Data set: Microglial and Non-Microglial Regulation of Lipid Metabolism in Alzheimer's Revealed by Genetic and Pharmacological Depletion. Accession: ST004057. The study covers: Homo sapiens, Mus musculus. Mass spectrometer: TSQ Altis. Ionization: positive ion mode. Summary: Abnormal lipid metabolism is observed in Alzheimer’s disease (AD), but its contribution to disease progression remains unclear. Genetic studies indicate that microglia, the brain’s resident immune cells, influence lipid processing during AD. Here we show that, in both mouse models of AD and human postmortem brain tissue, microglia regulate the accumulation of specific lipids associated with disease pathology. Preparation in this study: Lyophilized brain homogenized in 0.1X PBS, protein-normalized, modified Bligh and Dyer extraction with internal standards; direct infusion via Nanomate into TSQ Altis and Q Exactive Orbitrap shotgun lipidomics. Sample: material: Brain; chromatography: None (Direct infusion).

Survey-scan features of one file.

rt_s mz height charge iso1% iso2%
3 542.0 4.1e5 - - -
3 511.4 5.0e5 - - -
4 598.9 4.1e5 - - -
5 576.3 4.7e5 - - -
5 643.3 3.5e5 - - -
6 559.5 4.5e5 - - -
6 580.8 4.0e5 - - -
6 514.5 3.7e5 - - -
6 859.1 2.8e5 - - -
7 564.2 6.1e5 - - -
7 571.4 5.9e5 - - -
8 641.9 2.9e5 - - -
8 534.7 2.8e5 - - -
8 515.6 2.8e5 - - -
9 610.3 3.7e5 - - -
10 644.0 2.8e5 - - -
11 510.0 3.3e5 - - -
11 514.3 3.9e5 - - -
11 673.9 3.2e5 - - -
12 711.6 3.1e5 - - -
12 641.7 2.9e5 - - -
12 608.7 3.0e5 - - -
13 584.4 5.1e5 - - -
13 555.0 3.4e5 - - -
14 730.0 3.9e5 - - -
14 601.3 8.9e5 - - -
14 827.7 2.9e5 - - -
15 605.1 6.4e5 - - -
15 712.4 5.6e5 - - -
15 556.9 4.6e5 - - -
15 533.2 4.5e5 - - -
15 514.7 3.8e5 - - -
15 932.5 3.5e5 - - -
15 873.6 3.3e5 - - -
15 595.6 3.2e5 - - -
15 620.9 3.0e5 - - -
15 954.8 2.8e5 - - -
15 881.8 2.7e5 - - -
15 599.0 4.2e5 - - -
15 609.9 4.1e5 - - -
15 500.3 4.0e5 - - -
15 513.6 3.8e5 - - -
15 557.8 3.6e5 - - -
15 535.3 3.4e5 - - -
15 643.4 3.2e5 - - -
15 652.8 2.8e5 - - -
15 950.6 2.8e5 - - -
16 556.4 5.6e5 - - -
16 516.5 4.1e5 - - -
16 659.1 3.9e5 - - -
16 716.1 3.5e5 - - -
16 655.7 3.5e5 - - -
16 560.6 3.2e5 - - -
16 520.8 2.9e5 - - -
16 914.3 5.2e5 - - -
16 555.9 4.9e5 - - -
16 744.2 3.6e5 - - -
16 642.8 2.8e5 - - -
17 664.5 2.8e5 - - -
18 900.6 4.7e5 - - -
18 854.1 3.0e5 - - -
18 674.4 4.3e6 - - -
18 655.3 3.8e5 - - -
18 653.1 2.8e5 - - -
19 585.8 2.9e5 - - -
19 583.5 5.9e5 - - -
19 570.6 4.9e5 1 49 -
19 586.9 3.2e5 - - -
20 760.5 7.0e6 - - -
20 748.5 6.4e5 - - -
20 529.0 4.9e5 - - -
20 576.9 4.5e5 - - -
20 686.0 3.6e5 - - -
20 595.5 2.9e5 - - -
20 871.7 2.7e5 - - -
21 567.4 5.4e5 - - -
22 588.8 5.7e5 - - -
22 853.7 3.8e5 - - -
22 539.5 3.6e5 - - -
22 728.7 3.5e5 - - -
22 609.1 3.1e5 - - -
22 605.3 7.3e5 - - -
22 651.1 4.3e5 - - -
22 918.5 3.6e5 - - -
22 683.9 3.1e5 - - -
22 829.9 2.9e5 - - -
22 666.5 2.8e5 - - -
23 573.1 5.8e5 - - -
23 559.5 4.4e5 - - -
23 901.9 3.2e5 - - -
23 993.5 2.8e5 - - -
23 659.9 2.7e5 - - -
23 581.6 2.7e5 - - -
23 992.6 2.7e5 - - -
23 508.4 4.2e5 - - -
23 704.5 4.1e5 - - -
23 644.8 3.8e5 - - -
23 685.0 3.6e5 - - -
23 729.7 3.1e5 - - -
23 888.7 2.9e5 - - -
24 614.4 1.2e6 - - -
24 876.5 7.7e5 - - -
24 616.4 5.0e5 - - -
24 879.5 3.9e5 - - -
24 874.5 3.6e5 - - -
24 605.9 3.6e5 - - -
24 899.4 3.6e5 - - -
24 882.2 3.5e5 - - -
24 721.0 3.3e5 - - -
24 528.1 3.1e5 - - -
24 542.1 3.1e5 - - -
24 720.1 3.0e5 - - -
24 627.7 3.0e5 - - -
24 953.6 2.8e5 - - -
24 592.5 5.1e5 - - -
24 758.0 5.1e5 - - -
24 532.9 4.3e5 - - -
24 560.1 3.7e5 - - -
24 912.3 3.0e5 - - -
25 603.4 8.2e5 - - -
25 633.3 6.3e5 - - -
25 828.5 5.0e5 - - -
25 902.6 4.4e5 - - -
25 618.7 4.1e5 - - -
25 862.5 3.9e5 - - -
25 716.8 3.4e5 - - -
25 648.5 3.3e5 - - -
25 909.8 3.1e5 - - -
25 590.9 2.8e5 - - -
25 514.3 3.4e5 - - -
25 718.1 3.1e5 - - -
25 886.9 3.0e5 - - -
25 863.9 2.8e5 - - -
25 861.8 2.8e5 - - -
26 576.4 5.1e5 - - -
26 640.0 2.9e5 - - -
26 622.7 2.8e5 - - -
26 569.7 4.5e5 - - -
26 514.7 4.0e5 - - -
26 656.6 3.4e5 - - -
26 958.4 3.2e5 - - -
26 986.6 3.1e5 - - -
26 653.9 3.1e5 - - -
26 985.4 3.0e5 - - -
26 989.7 2.9e5 - - -
26 644.1 2.9e5 - - -
26 625.9 2.8e5 - - -
27 575.9 5.1e5 - - -
27 557.6 4.7e5 - - -
27 628.7 3.7e5 - - -
27 638.9 3.5e5 - - -
27 747.9 3.4e5 - - -
27 668.2 3.3e5 - - -
27 699.6 3.3e5 - - -
27 642.4 3.3e5 - - -
27 890.1 2.9e5 - - -
27 978.4 2.7e5 - - -
27 525.3 2.1e6 - - -
27 658.2 4.1e5 - - -
27 626.9 3.5e5 - - -
27 610.9 3.4e5 - - -
27 622.1 3.2e5 - - -
27 779.1 3.1e5 - - -
27 567.0 2.9e5 - - -
27 886.2 2.8e5 - - -
28 541.4 3.5e5 - - -
28 513.9 3.3e5 - - -
28 908.2 2.9e5 - - -
28 938.3 2.7e5 - - -
28 566.0 4.8e5 - - -
28 528.3 4.7e5 - - -
28 507.4 4.2e5 - - -
28 534.9 3.9e5 - - -
28 659.5 3.9e5 - - -
28 934.7 3.8e5 1 88 -
28 586.3 3.7e5 - - -
28 933.5 3.6e5 - - -
28 704.4 3.6e5 - - -
29 686.5 8.3e5 - - -
29 560.4 4.8e5 - - -
29 751.1 3.2e5 - - -
29 753.9 3.0e5 - - -
29 913.1 2.9e5 - - -
29 623.3 2.9e5 - - -
29 678.4 6.7e5 - - -
29 802.8 4.0e5 - - -
29 684.9 3.2e5 - - -
29 594.6 3.2e5 - - -
29 718.5 3.2e5 - - -
30 546.3 5.6e5 - - -
30 508.2 4.2e5 - - -
30 549.9 4.2e5 - - -
30 660.4 4.1e5 - - -
30 543.4 4.0e5 - - -
30 726.2 3.9e5 - - -
30 584.9 3.4e5 - - -
30 955.5 3.3e5 - - -
30 943.5 3.2e5 - - -
30 619.7 3.0e5 - - -
30 751.9 3.0e5 - - -
